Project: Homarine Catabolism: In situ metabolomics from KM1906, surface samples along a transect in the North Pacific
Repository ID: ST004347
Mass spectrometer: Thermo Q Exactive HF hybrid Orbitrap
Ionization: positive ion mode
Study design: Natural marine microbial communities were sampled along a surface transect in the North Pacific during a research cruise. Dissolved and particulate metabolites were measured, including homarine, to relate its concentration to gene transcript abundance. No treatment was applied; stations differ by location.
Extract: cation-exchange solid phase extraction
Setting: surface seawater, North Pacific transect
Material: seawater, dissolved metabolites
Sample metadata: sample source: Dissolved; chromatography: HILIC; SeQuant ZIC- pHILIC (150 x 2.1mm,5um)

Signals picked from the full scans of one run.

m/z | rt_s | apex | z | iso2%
171.102 | 27 | 1.6e4 | - | -
193.095 | 27 | 1.5e4 | - | -
141.113 | 28 | 7.2e4 | - | -
136.076 | 28 | 2.3e4 | - | -
304.248 | 28 | 2.0e4 | - | -
381.384 | 28 | 1.6e4 | - | -
244.107 | 28 | 1.5e4 | - | -
255.075 | 29 | 3.3e4 | - | -
104.037 | 29 | 2.3e4 | - | -
416.374 | 29 | 1.6e4 | - | -
382.877 | 29 | 1.6e4 | - | -
399.395 | 29 | 1.6e4 | - | -
125.082 | 30 | 2.2e4 | - | -
288.253 | 30 | 1.6e4 | - | -
144.102 | 30 | 1.6e4 | - | -
153.102 | 30 | 1.4e4 | - | -
383.114 | 31 | 1.6e4 | - | -
82.066 | 31 | 1.6e4 | - | -
141.114 | 32 | 7.6e4 | - | -
202.180 | 32 | 2.5e4 | - | -
261.143 | 32 | 1.6e4 | - | -
181.015 | 32 | 1.6e4 | - | -
338.056 | 33 | 2.6e4 | - | -
262.238 | 33 | 1.8e4 | - | -
228.123 | 33 | 1.5e4 | - | -
123.041 | 33 | 1.5e4 | - | -
287.121 | 34 | 1.7e4 | - | -
183.030 | 35 | 2.3e4 | - | -
401.888 | 35 | 1.8e4 | - | -
227.201 | 35 | 1.6e4 | - | -
168.946 | 36 | 3.8e4 | - | -
464.374 | 36 | 1.7e4 | - | -
136.062 | 36 | 1.5e4 | - | -
93.022 | 40 | 5.9e4 | - | -
234.134 | 40 | 2.1e4 | - | -
306.181 | 40 | 1.5e4 | - | -
117.066 | 41 | 1.9e4 | - | -
213.093 | 42 | 1.5e4 | - | -
334.944 | 43 | 2.0e4 | - | -
394.353 | 43 | 1.8e4 | - | -
94.053 | 43 | 1.7e4 | - | -
83.086 | 43 | 1.6e4 | - | -
270.038 | 43 | 1.5e4 | - | -
172.170 | 43 | 1.4e4 | - | -
399.395 | 44 | 1.9e4 | - | -
343.154 | 44 | 1.8e4 | - | -
251.985 | 44 | 1.4e4 | - | -
302.306 | 45 | 1.7e4 | - | -
82.053 | 45 | 3.5e4 | - | -
154.123 | 47 | 1.5e4 | - | -
422.870 | 47 | 1.6e4 | - | -
166.050 | 47 | 1.4e4 | - | -
318.300 | 51 | 1.7e4 | - | -
420.332 | 51 | 1.5e4 | - | -
68.050 | 52 | 2.7e4 | - | -
227.334 | 52 | 1.7e4 | - | -
126.066 | 52 | 1.6e4 | - | -
262.144 | 53 | 1.9e4 | - | -
399.395 | 53 | 1.7e4 | - | -
112.112 | 53 | 1.5e4 | - | -
151.112 | 53 | 1.4e4 | - | -
198.128 | 54 | 2.7e4 | - | -
382.877 | 55 | 1.9e4 | - | -
552.871 | 55 | 1.5e4 | - | -
166.050 | 57 | 1.8e4 | - | -
371.327 | 58 | 2.1e4 | - | -
360.181 | 58 | 1.9e4 | - | -
154.086 | 58 | 1.6e4 | - | -
141.113 | 59 | 7.6e4 | - | -
302.306 | 59 | 1.7e4 | - | -
401.887 | 59 | 1.6e4 | - | -
84.058 | 60 | 2.9e4 | - | -
396.916 | 61 | 2.6e4 | - | -
313.176 | 61 | 2.2e4 | - | -
126.092 | 61 | 1.8e4 | - | -
181.163 | 61 | 1.5e4 | - | -
188.128 | 62 | 1.6e4 | - | -
170.118 | 62 | 1.5e4 | - | -
474.894 | 63 | 2.6e4 | - | -
212.033 | 64 | 3.2e4 | - | -
399.109 | 64 | 2.2e4 | - | -
304.176 | 64 | 1.5e4 | - | -
153.102 | 64 | 1.5e4 | - | -
84.058 | 65 | 2.2e4 | - | -
213.114 | 66 | 1.9e4 | - | -
340.348 | 66 | 1.5e4 | - | -
88.022 | 66 | 1.5e4 | - | -
144.081 | 67 | 1.5e4 | - | -
263.042 | 68 | 1.4e4 | - | -
155.107 | 69 | 2.0e4 | - | -
322.910 | 69 | 1.9e4 | - | -
343.154 | 69 | 1.6e4 | - | -
416.374 | 71 | 1.6e4 | - | -
141.113 | 72 | 7.1e4 | - | -
84.058 | 75 | 2.9e4 | - | -
75.103 | 75 | 1.6e4 | - | -
437.346 | 75 | 1.6e4 | - | -
181.015 | 75 | 1.4e4 | - | -
438.379 | 76 | 1.9e4 | - | -
148.035 | 76 | 1.5e4 | - | -
